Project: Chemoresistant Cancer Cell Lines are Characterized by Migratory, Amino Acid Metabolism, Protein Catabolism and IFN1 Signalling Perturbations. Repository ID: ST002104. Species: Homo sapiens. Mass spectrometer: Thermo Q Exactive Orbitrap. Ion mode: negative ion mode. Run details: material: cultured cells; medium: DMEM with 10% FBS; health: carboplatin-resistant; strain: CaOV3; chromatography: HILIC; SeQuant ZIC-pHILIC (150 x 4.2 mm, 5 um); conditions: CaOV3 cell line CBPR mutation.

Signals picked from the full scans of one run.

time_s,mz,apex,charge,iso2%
769,519.940,9.4e6,1,-
769,453.969,9.0e6,1,12
769,460.404,8.0e6,-,-
770,180.066,1.1e8,1,1
770,308.012,2.0e7,1,-
770,354.440,1.1e7,-,-
771,413.976,1.5e7,1,-
771,348.005,1.3e7,1,-
771,427.418,1.0e7,-,-
773,89.024,2.6e7,-,-
773,374.436,9.9e6,-,-
779,89.024,2.7e7,-,-
787,100.985,6.3e7,-,-
789,245.043,5.1e6,-,-
791,89.024,2.1e7,-,-
796,100.985,6.3e7,-,-
803,164.038,6.2e6,-,-
807,135.030,2.5e7,1,-
809,100.985,6.3e7,-,-
809,89.024,2.2e7,-,-
813,179.056,2.6e7,1,-
816,89.024,2.0e7,-,-
820,100.985,6.3e7,-,-
824,100.985,6.7e7,-,-
824,308.098,1.4e7,1,-
830,318.096,9.9e6,-,-
832,89.024,1.3e7,-,-
834,181.072,2.7e7,1,-
836,100.985,7.3e7,-,-
841,145.983,5.9e6,-,-
843,272.921,2.4e7,-,-
843,526.838,7.7e6,1,-
844,389.876,1.4e7,-,-
845,100.985,7.8e7,-,-
845,144.975,7.7e7,-,-
845,484.850,3.1e7,-,-
845,356.904,1.6e7,-,-
845,462.868,1.2e7,1,-
845,515.850,7.3e6,-,-
846,188.939,1.2e8,-,-
846,312.914,4.0e7,-,-
846,440.887,1.5e7,-,-
846,314.900,8.3e6,-,-
846,368.383,6.0e6,2,-
847,347.885,8.8e7,-,-
847,378.885,2.5e7,-,-
847,579.812,1.1e7,1,-
847,401.870,9.9e6,-,-
847,632.795,7.5e6,-,-
847,771.741,6.3e6,1,-
847,791.741,5.5e6,-,-
848,268.924,1.9e7,-,-
848,930.688,1.7e7,-,-
848,559.813,1.3e7,-,-
849,348.387,8.5e6,2,-
849,1014.670,7.9e6,-,-
850,367.881,6.3e7,-,-
850,336.895,1.1e7,-,-
850,473.859,7.5e6,-,-
850,621.814,6.1e6,1,-
850,601.805,5.5e6,-,-
851,400.867,1.8e8,-,-
851,228.931,1.7e8,1,2
851,294.903,1.4e8,1,-
851,334.896,1.2e8,-,-
851,162.960,8.6e7,-,-
851,100.985,8.2e7,-,-
851,612.795,5.3e7,-,-
851,122.967,5.0e7,-,-
851,206.950,4.1e7,-,-
851,440.860,4.0e7,1,-
851,824.724,3.8e7,1,-
851,718.760,1.6e7,-,-
851,665.777,1.1e7,-,-
851,685.776,1.0e7,1,-
851,453.849,7.5e6,-,-
851,654.787,7.3e6,1,-
851,738.758,7.0e6,1,-
851,401.369,6.6e6,-,-
852,506.831,4.8e7,1,-
852,166.957,4.5e7,-,-
852,140.978,1.4e7,-,-
852,1036.652,5.5e6,-,-
853,696.776,5.7e6,1,-
853,802.741,5.7e6,-,-
854,184.968,4.4e7,-,-
854,568.832,8.8e6,1,-
854,537.832,5.2e6,-,-
855,546.821,1.5e7,-,-
855,431.867,1.0e7,-,-
855,908.706,7.0e6,-,-
855,335.899,5.2e6,-,-
860,590.814,9.1e6,-,-
861,89.024,1.6e7,-,-
862,125.900,1.1e7,-,-
862,130.062,1.1e7,1,-
862,223.798,5.9e6,-,-
863,258.008,6.0e6,-,-
864,205.966,6.6e6,-,-
864,271.937,6.4e6,-,-
865,123.902,1.6e7,-,-
865,119.035,9.5e6,-,-
865,154.062,7.6e6,-,-
865,188.056,5.6e6,1,-
866,179.056,6.2e7,1,2
866,89.024,1.7e7,1,-
866,113.024,8.2e6,1,-
866,101.024,6.0e6,-,-
866,112.985,5.2e6,-,-
867,201.038,5.6e6,-,-
868,132.868,1.7e7,-,-
868,141.017,9.2e6,-,-
869,134.865,1.7e7,-,-
869,136.863,6.6e6,-,-
870,100.985,4.2e7,-,-
871,161.045,1.1e7,1,-
873,298.114,6.2e6,1,-
873,351.961,5.2e6,-,-
874,118.051,5.0e7,1,-
874,245.997,7.2e6,-,-
874,180.025,5.6e6,-,-
875,202.033,5.3e6,-,-
875,158.043,6.0e6,-,-
876,176.009,5.3e6,-,-
878,152.535,1.3e7,2,-
878,94.925,7.8e6,-,-
880,306.076,5.9e7,1,4
880,233.997,6.9e6,-,-
880,386.017,5.2e6,-,-
880,299.969,5.1e6,-,-
881,328.058,2.3e7,1,5
881,350.040,1.1e7,1,-
881,88.040,1.0e7,1,-
881,372.022,6.9e6,-,-
882,92.928,1.7e7,-,-
883,168.836,1.0e7,-,-
884,170.833,1.4e7,1,73
885,352.862,1.6e7,-,-
886,458.826,8.3e6,-,-
886,392.854,8.0e6,1,-
886,92.928,2.9e7,-,-
887,288.887,6.7e6,-,-
889,286.890,2.0e7,-,-
890,94.925,2.6e7,-,-
895,92.928,4.0e7,-,-
896,94.925,2.7e7,-,-
899,215.033,2.2e8,1,32
900,174.041,5.3e7,1,-
900,273.008,5.9e6,-,-
900,225.002,5.3e6,-,-
901,145.062,6.9e7,1,-
901,167.044,9.2e6,-,-
902,203.020,1.2e7,1,30
907,146.046,8.8e7,1,1
907,131.035,1.3e7,1,-
907,273.992,6.4e6,-,-
908,168.028,2.1e7,1,-
908,204.004,1.2e7,1,37
908,208.020,6.5e6,-,-
908,94.925,3.0e7,-,-
908,225.986,8.7e6,-,-
908,89.024,5.3e6,-,-
914,182.923,1.2e7,-,-
914,346.846,6.5e6,-,-
915,516.784,5.1e6,1,-
916,118.952,1.8e7,-,-
916,240.882,1.5e7,-,-
916,158.944,1.4e7,-,-
916,306.853,1.1e7,-,-
916,404.804,6.3e6,1,37
917,180.926,3.7e7,-,-
917,246.898,2.7e7,1,33
917,238.885,2.3e7,-,-
917,304.856,1.9e7,-,-
917,140.934,1.7e7,-,-
917,362.815,9.6e6,1,95
917,410.820,9.2e6,1,64
917,402.807,6.6e6,-,-
917,468.779,6.3e6,1,98
917,420.774,5.8e6,-,-
917,142.931,5.6e6,-,-
918,344.849,1.0e7,-,-
918,120.949,6.0e6,-,-
918,92.928,5.7e7,-,-
918,422.770,8.1e6,1,-
919,94.925,4.4e7,-,-
919,296.843,1.2e7,-,-
920,298.840,1.1e7,-,-
920,356.799,6.5e6,-,-
921,132.030,6.2e6,-,-
921,354.802,5.6e6,-,-
921,480.729,5.5e6,1,60
922,134.917,1.9e7,-,-
922,316.806,1.2e7,-,-
922,314.809,8.8e6,-,-
922,318.803,5.9e6,-,-
923,132.920,2.9e7,-,-
923,374.765,8.3e6,-,-
923,432.723,6.3e6,1,82
924,96.922,1.1e7,-,-
924,376.762,5.1e6,-,-
926,92.928,9.4e7,-,-
926,94.925,7.1e7,-,-
926,310.790,9.2e6,-,-
927,268.801,3.8e7,-,-
927,270.798,2.4e7,-,-
927,266.804,2.3e7,-,-
927,308.793,1.5e7,-,-
927,326.759,1.4e7,-,-
927,328.756,1.1e7,-,-
927,386.715,7.9e6,-,-
927,444.673,7.5e6,-,-
927,502.632,7.4e6,1,81
927,324.762,7.3e6,-,-
927,366.751,7.2e6,-,-
927,560.590,6.5e6,1,84
927,368.748,5.7e6,-,-
927,500.634,5.1e6,1,-
928,152.883,4.5e7,-,-
928,150.886,4.4e7,-,-
928,210.842,2.9e7,-,-
928,212.839,1.5e7,-,-
928,306.796,9.3e6,-,-
928,272.795,8.1e6,-,-
928,384.718,8.0e6,-,-
928,442.676,5.5e6,-,-
929,94.925,6.9e7,-,-
929,208.845,2.2e7,-,-
929,212.887,2.0e7,-,-
929,154.880,1.5e7,-,-
929,96.922,1.2e7,-,-
930,216.881,6.1e6,-,-
930,492.679,5.4e6,-,-
931,214.884,2.0e7,-,-
933,98.967,1.3e7,-,-
934,248.838,2.3e7,-,-
934,190.879,2.1e7,-,-
934,194.873,7.2e6,-,-
934,334.843,7.0e6,-,-
934,332.846,5.5e6,-,-
935,250.835,3.0e7,-,-
935,192.876,1.9e7,-,-
935,252.832,1.5e7,-,-
936,96.970,3.2e7,-,-
936,256.851,2.3e7,-,-
936,258.848,2.2e7,-,-
937,198.892,3.7e7,1,64
937,89.024,1.5e7,1,-
937,260.845,7.1e6,-,-
937,364.812,6.8e6,-,-
937,422.770,6.7e6,1,46
937,480.729,5.1e6,1,59
938,238.885,2.1e7,-,-
938,304.856,1.4e7,-,-
938,240.882,1.3e7,-,-
938,362.815,7.0e6,-,-
939,344.849,8.5e6,-,-
939,306.853,8.4e6,-,-
939,402.807,5.3e6,-,-
939,470.775,5.2e6,-,-
939,180.926,4.2e7,1,35
939,100.985,3.6e7,-,-
939,134.865,3.0e7,-,-
939,132.868,2.8e7,-,-
939,136.863,1.1e7,-,-
939,410.820,1.0e7,1,56
939,346.846,6.2e6,-,-
939,170.833,5.4e6,-,-
939,516.784,5.1e6,-,-
940,246.898,3.1e7,1,32
940,286.890,2.4e7,1,34
940,352.862,2.0e7,1,30
940,392.854,1.1e7,-,-
940,458.826,9.9e6,-,-
940,498.818,5.8e6,-,-
940,564.790,5.7e6,-,-
940,436.844,5.3e6,-,-
941,343.879,5.1e6,-,-
942,124.007,6.3e7,1,5
942,89.024,1.3e7,-,-
942,269.964,6.1e6,-,-
943,335.935,5.6e6,-,-
944,117.019,2.2e7,1,-
944,114.017,6.6e6,-,-
944,147.030,6.5e6,-,-
944,197.999,6.2e6,-,-
944,285.953,5.5e6,-,-
945,718.759,1.2e7,1,-
945,219.981,1.0e7,-,-
945,1014.670,5.4e6,-,-
946,612.795,3.7e7,-,-
947,526.838,5.1e6,-,-
948,356.904,1.4e7,-,-
949,100.985,6.5e7,-,-
949,506.831,3.7e7,-,-
949,824.724,2.5e7,-,-
949,484.849,2.4e7,-,-
949,104.035,2.1e7,1,-
949,378.885,1.9e7,-,-
949,546.821,1.4e7,1,-
949,462.868,8.1e6,1,-
949,568.832,5.6e6,-,-
949,908.706,5.1e6,-,-
949,228.931,1.5e8,-,-
949,162.960,8.6e7,-,-
949,347.885,5.8e7,-,-
949,440.860,3.0e7,1,-
949,268.924,1.5e7,1,-
949,440.886,1.1e7,-,-
949,348.387,6.2e6,-,-
950,334.896,9.1e7,-,-
951,590.813,5.9e6,-,-
951,665.777,5.7e6,-,-
952,930.688,9.7e6,-,-
953,144.975,5.8e7,-,-
953,166.957,4.1e7,-,-
953,140.978,1.3e7,-,-
953,336.895,8.4e6,1,-
953,431.867,6.8e6,-,-
953,579.813,5.8e6,-,-
954,400.867,1.3e8,-,-
954,188.939,1.2e8,1,1
954,294.903,1.2e8,-,-
954,100.985,6.6e7,-,-
954,184.968,4.2e7,-,-
954,312.914,3.3e7,-,-
954,272.921,2.3e7,-,-
954,559.813,6.8e6,-,-
954,314.900,6.3e6,-,-
955,367.881,4.2e7,-,-
955,389.876,1.0e7,-,-
958,685.777,5.1e6,-,-
959,206.950,3.9e7,-,-
959,100.985,6.4e7,1,-
961,401.870,6.9e6,-,-
963,100.985,6.2e7,-,-
963,122.967,4.5e7,-,-
963,145.983,5.4e6,-,-
967,89.024,1.1e7,-,-
972,96.969,6.1e6,-,-
974,376.864,6.0e6,1,-
975,89.024,1.0e7,-,-
975,436.844,1.0e7,1,-
975,323.883,5.2e6,-,-
976,123.902,1.9e7,-,-
976,224.916,1.6e7,1,-
976,125.900,1.2e7,-,-
976,330.880,8.4e6,-,-
977,158.944,1.3e7,-,-
978,264.908,1.2e7,1,-
978,96.969,1.1e7,-,-
978,370.872,9.2e6,1,-
981,145.014,1.8e7,1,-
987,416.841,1.1e7,1,7
988,350.870,9.8e6,1,-
988,212.834,5.4e6,-,-
989,310.877,1.5e7,1,8
989,89.024,1.1e7,-,-
989,214.832,6.6e6,-,-
990,288.895,5.3e6,1,-
991,244.905,2.0e7,-,-
991,432.815,5.8e6,1,15
992,204.913,3.7e7,1,7
993,366.843,5.4e6,-,-
994,326.851,1.0e7,1,-
995,200.942,7.6e6,-,-
997,138.941,1.4e7,-,-
999,133.014,3.0e8,1,1
999,115.003,1.8e7,1,-
999,182.931,1.5e7,-,-
999,260.879,1.3e7,-,-
999,89.024,1.1e7,-,-
999,304.869,6.3e6,1,-
1000,565.047,7.8e6,-,-
1000,342.825,7.8e6,-,-
1004,220.887,3.6e7,-,-
1006,276.853,9.7e6,-,-
1007,89.024,1.0e7,-,-
1008,320.843,1.1e7,-,-
1009,89.024,1.0e7,-,-
1009,95.986,8.3e6,-,-
1009,420.799,7.5e6,-,-
1009,358.799,7.3e6,1,32
1016,221.060,1.0e7,1,4
1016,259.015,5.2e6,-,-
1021,95.986,9.8e6,-,-
1023,154.915,1.4e7,-,-
1025,160.949,6.7e7,-,-
1025,116.959,5.4e7,-,-
1025,238.859,1.4e7,-,-
1025,95.985,1.0e7,-,-
1026,139.975,2.0e7,-,-
1026,162.947,5.2e6,-,-
1027,374.772,8.9e6,-,-
1028,236.861,6.4e7,1,-
1028,498.773,5.4e6,-,-
1030,336.817,2.3e7,-,-
1030,260.905,1.4e7,-,-
1030,95.986,9.5e6,-,-
1030,151.038,8.1e6,2,-
